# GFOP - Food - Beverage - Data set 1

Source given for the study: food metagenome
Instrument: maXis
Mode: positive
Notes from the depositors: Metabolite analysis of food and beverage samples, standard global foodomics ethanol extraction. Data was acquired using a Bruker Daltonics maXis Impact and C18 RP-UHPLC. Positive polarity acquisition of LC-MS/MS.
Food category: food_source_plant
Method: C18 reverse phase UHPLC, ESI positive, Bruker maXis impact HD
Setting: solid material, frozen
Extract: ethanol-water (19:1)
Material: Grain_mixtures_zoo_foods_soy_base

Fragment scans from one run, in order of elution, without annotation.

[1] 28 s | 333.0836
m/z | Intensität
---: | ---:
242.055 | 62
236.044 | 94
219.017 | 94
177.004 | 84
171.063 | 433
158.996 | 64
149.062 | 71
140.043 | 76
139.038 | 999
111.043 | 155

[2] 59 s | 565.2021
m/z | Intensität
---: | ---:
205.097 | 305
189.073 | 166
188.070 | 999
146.061 | 159

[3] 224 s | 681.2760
m/z | Intensität
---: | ---:
345.147 | 100
337.139 | 169
320.132 | 166
319.128 | 999
313.122 | 78
302.118 | 181
301.117 | 788
259.108 | 105
204.065 | 158
140.070 | 113

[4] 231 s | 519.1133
m/z | Intensität
---: | ---:
363.038 | 140
345.029 | 94
333.036 | 48
272.062 | 161
271.060 | 999

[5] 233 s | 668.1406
m/z | Intensität
---: | ---:
623.031 | 171
622.028 | 999
621.940 | 42
597.068 | 50
540.005 | 85
510.217 | 56
508.215 | 43
271.060 | 278
207.066 | 44

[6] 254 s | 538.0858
m/z | Intensität
---: | ---:
497.105 | 71
471.061 | 42
455.095 | 116
364.045 | 51
363.039 | 160
345.027 | 97
294.047 | 65
293.042 | 999
272.062 | 99
271.061 | 610

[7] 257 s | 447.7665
m/z | Intensität
---: | ---:
446.208 | 254
445.204 | 999
335.093 | 41
333.079 | 322
133.086 | 54
89.060 | 43

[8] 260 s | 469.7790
m/z | Intensität
---: | ---:
468.243 | 250
271.062 | 999
184.072 | 302
177.114 | 421
144.075 | 141
133.085 | 759
104.104 | 145
102.067 | 143
89.057 | 155
87.043 | 239

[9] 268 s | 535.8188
m/z | Intensität
---: | ---:
271.061 | 422
255.062 | 359
188.107 | 264
177.112 | 705
166.089 | 260
144.076 | 297
133.085 | 999
89.059 | 686

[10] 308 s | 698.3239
m/z | Intensität
---: | ---:
458.372 | 223
457.368 | 478
440.360 | 211
439.357 | 559
421.344 | 338
229.071 | 314
169.049 | 536
141.017 | 284
127.038 | 272
109.028 | 999

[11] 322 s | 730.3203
m/z | Intensität
---: | ---:
457.366 | 163
439.356 | 268
421.348 | 219
331.103 | 439
169.049 | 999
163.060 | 262
145.049 | 252
141.017 | 426
127.038 | 321
109.028 | 676

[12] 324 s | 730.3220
m/z | Intensität
---: | ---:
457.370 | 217
439.357 | 227
331.102 | 399
169.049 | 999
163.059 | 219
145.049 | 315
141.017 | 403
139.037 | 185
127.038 | 277
109.027 | 797

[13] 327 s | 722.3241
m/z | Intensität
---: | ---:
457.366 | 144
439.357 | 233
421.350 | 197
331.102 | 279
317.077 | 111
170.052 | 145
169.049 | 999
141.017 | 306
127.040 | 321
109.028 | 784

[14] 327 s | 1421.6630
m/z | Intensität
---: | ---:
457.369 | 282
440.361 | 94
439.357 | 224
421.348 | 140
332.108 | 166
331.102 | 878
271.081 | 203
211.060 | 104
169.050 | 999
109.028 | 238

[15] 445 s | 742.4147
m/z | Intensität
---: | ---:
600.508 | 90
599.504 | 198
484.393 | 78
483.385 | 271
482.384 | 999
314.272 | 59
313.273 | 205
244.154 | 510
227.145 | 65
226.143 | 282

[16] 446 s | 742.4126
m/z | Intensität
---: | ---:
600.515 | 123
599.503 | 320
483.387 | 382
482.385 | 999
313.274 | 183
245.158 | 74
244.154 | 480
226.143 | 212
184.076 | 89
124.109 | 49

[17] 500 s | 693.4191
m/z | Intensität
---: | ---:
693.420 | 999
522.301 | 36
521.286 | 67
413.176 | 88
184.072 | 123

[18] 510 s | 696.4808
m/z | Intensität
---: | ---:
694.455 | 71
693.460 | 54
665.459 | 43
664.461 | 120
596.475 | 47
185.078 | 109
184.073 | 999

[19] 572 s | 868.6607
m/z | Intensität
---: | ---:
868.662 | 169
185.075 | 59
184.073 | 999

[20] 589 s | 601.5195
m/z | Intensität
---: | ---:
601.519 | 999
265.248 | 81
263.236 | 146
247.239 | 85
147.043 | 65
137.132 | 71
135.115 | 124
123.115 | 87
95.084 | 69
81.069 | 66

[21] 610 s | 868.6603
m/z | Intensität
---: | ---:
868.657 | 130
185.076 | 46
184.073 | 999

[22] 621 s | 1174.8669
m/z | Intensität
---: | ---:
807.573 | 178
806.569 | 477
785.586 | 100
784.587 | 312
781.554 | 125
780.551 | 316
758.571 | 164
747.497 | 121
184.073 | 999
146.980 | 90

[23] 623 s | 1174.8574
m/z | Intensität
---: | ---:
807.572 | 244
806.567 | 489
785.590 | 130
784.585 | 332
781.554 | 149
780.551 | 252
759.575 | 88
758.568 | 183
747.492 | 112
184.073 | 999

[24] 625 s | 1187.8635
m/z | Intensität
---: | ---:
808.576 | 106
807.570 | 281
806.567 | 765
785.588 | 232
784.585 | 480
748.495 | 67
747.492 | 185
623.504 | 98
184.073 | 999
146.981 | 85

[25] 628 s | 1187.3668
m/z | Intensität
---: | ---:
808.575 | 112
807.569 | 328
806.567 | 722
785.586 | 252
784.584 | 389
748.499 | 84
747.491 | 155
623.501 | 94
184.073 | 999
146.981 | 75

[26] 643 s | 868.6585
m/z | Intensität
---: | ---:
868.660 | 169
185.076 | 69
184.073 | 999

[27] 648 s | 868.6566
m/z | Intensität
---: | ---:
868.657 | 155
185.076 | 69
184.073 | 999

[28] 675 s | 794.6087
m/z | Intensität
---: | ---:
794.613 | 999
623.494 | 32
603.533 | 40
601.529 | 27
185.075 | 28
184.073 | 236
175.132 | 36
157.122 | 28
146.981 | 34
117.089 | 42

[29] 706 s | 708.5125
m/z | Intensität
---: | ---:
665.460 | 119
664.461 | 415
663.454 | 899
608.392 | 414
607.390 | 999
552.334 | 470
551.330 | 901
496.271 | 225
495.267 | 704
439.201 | 84

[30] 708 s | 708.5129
m/z | Intensität
---: | ---:
665.459 | 103
664.458 | 422
663.456 | 909
608.397 | 436
607.393 | 999
552.334 | 396
551.329 | 947
496.270 | 239
495.267 | 654
439.206 | 101
